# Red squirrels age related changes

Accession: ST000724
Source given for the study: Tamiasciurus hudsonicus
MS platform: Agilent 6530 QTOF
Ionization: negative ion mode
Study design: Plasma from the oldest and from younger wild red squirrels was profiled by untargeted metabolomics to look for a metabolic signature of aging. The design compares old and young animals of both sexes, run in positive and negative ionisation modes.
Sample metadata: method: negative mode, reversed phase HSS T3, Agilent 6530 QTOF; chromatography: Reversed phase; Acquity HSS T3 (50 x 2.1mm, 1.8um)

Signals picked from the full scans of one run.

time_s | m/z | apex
29 | 304.914 | 9.6e4
30 | 174.956 | 1.3e5
30 | 434.872 | 4.7e4
30 | 548.853 | 4.0e4
30 | 564.829 | 1.7e4
30 | 678.810 | 1.4e4
30 | 288.937 | 1.5e5
30 | 418.895 | 9.1e4
30 | 532.875 | 3.8e4
30 | 792.791 | 1.3e4
30 | 662.832 | 1.2e4
31 | 402.917 | 8.1e4
31 | 516.897 | 1.8e4
31 | 386.940 | 1.5e4
31 | 262.931 | 1.2e4
31 | 272.959 | 1.4e5
31 | 486.882 | 1.7e4
32 | 158.978 | 1.0e5
32 | 356.924 | 3.3e4
32 | 470.904 | 1.9e4
32 | 372.901 | 1.3e4
32 | 340.947 | 1.3e4
32 | 538.890 | 1.3e4
32 | 226.966 | 8.3e4
32 | 242.943 | 3.7e4
32 | 310.931 | 2.6e4
32 | 424.911 | 2.3e4
32 | 492.899 | 1.9e4
33 | 362.942 | 8.2e4
33 | 294.954 | 5.6e4
33 | 378.918 | 3.3e4
33 | 430.929 | 2.4e4
33 | 514.894 | 2.4e4
33 | 582.881 | 2.3e4
33 | 446.906 | 2.1e4
33 | 112.986 | 2.4e5
33 | 248.961 | 1.1e5
33 | 316.948 | 9.0e4
33 | 384.936 | 5.7e4
33 | 180.973 | 4.5e4
33 | 604.873 | 1.4e4
34 | 306.919 | 2.2e4
34 | 102.957 | 5.6e4
34 | 238.931 | 2.2e4
34 | 335.046 | 2.1e4
34 | 291.083 | 2.0e4
34 | 313.065 | 1.9e4
34 | 104.954 | 1.7e4
34 | 296.890 | 1.5e4
34 | 357.029 | 1.4e4
34 | 228.902 | 1.4e4
34 | 213.086 | 1.2e4
35 | 92.928 | 3.4e4
35 | 94.925 | 2.1e4
37 | 118.012 | 3.7e4
41 | 963.191 | 1.5e4
42 | 841.141 | 3.3e4
42 | 741.074 | 2.7e4
42 | 528.063 | 1.2e4
43 | 505.077 | 1.9e5
43 | 619.022 | 3.6e4
43 | 819.159 | 2.5e4
43 | 719.090 | 1.5e4
43 | 521.050 | 1.5e4
43 | 957.181 | 1.5e4
44 | 941.210 | 6.0e4
45 | 725.105 | 1.3e4
46 | 919.228 | 1.1e5
46 | 935.199 | 1.9e4
46 | 291.078 | 1.7e6
47 | 606.154 | 7.4e4
47 | 389.050 | 6.5e4
47 | 621.126 | 2.2e4
48 | 459.110 | 1.8e4
48 | 411.033 | 1.7e4
48 | 215.027 | 1.4e4
48 | 85.027 | 1.3e4
49 | 173.008 | 4.2e5
49 | 627.136 | 4.5e4
50 | 89.024 | 4.4e5
50 | 124.999 | 2.7e4
50 | 269.086 | 1.8e4
50 | 201.036 | 3.0e4
50 | 179.055 | 2.9e4
51 | 313.064 | 9.1e4
52 | 128.035 | 2.3e5
52 | 343.993 | 3.8e4
52 | 215.032 | 1.6e4
55 | 145.014 | 1.5e4
57 | 481.092 | 2.0e4
57 | 146.982 | 1.3e4
58 | 201.037 | 2.9e4
59 | 279.033 | 1.7e4
59 | 167.020 | 2.7e5
59 | 89.024 | 2.3e5
59 | 357.030 | 1.9e4
60 | 303.032 | 1.8e4
61 | 649.120 | 2.5e4
61 | 335.046 | 2.4e5
62 | 359.045 | 1.3e5
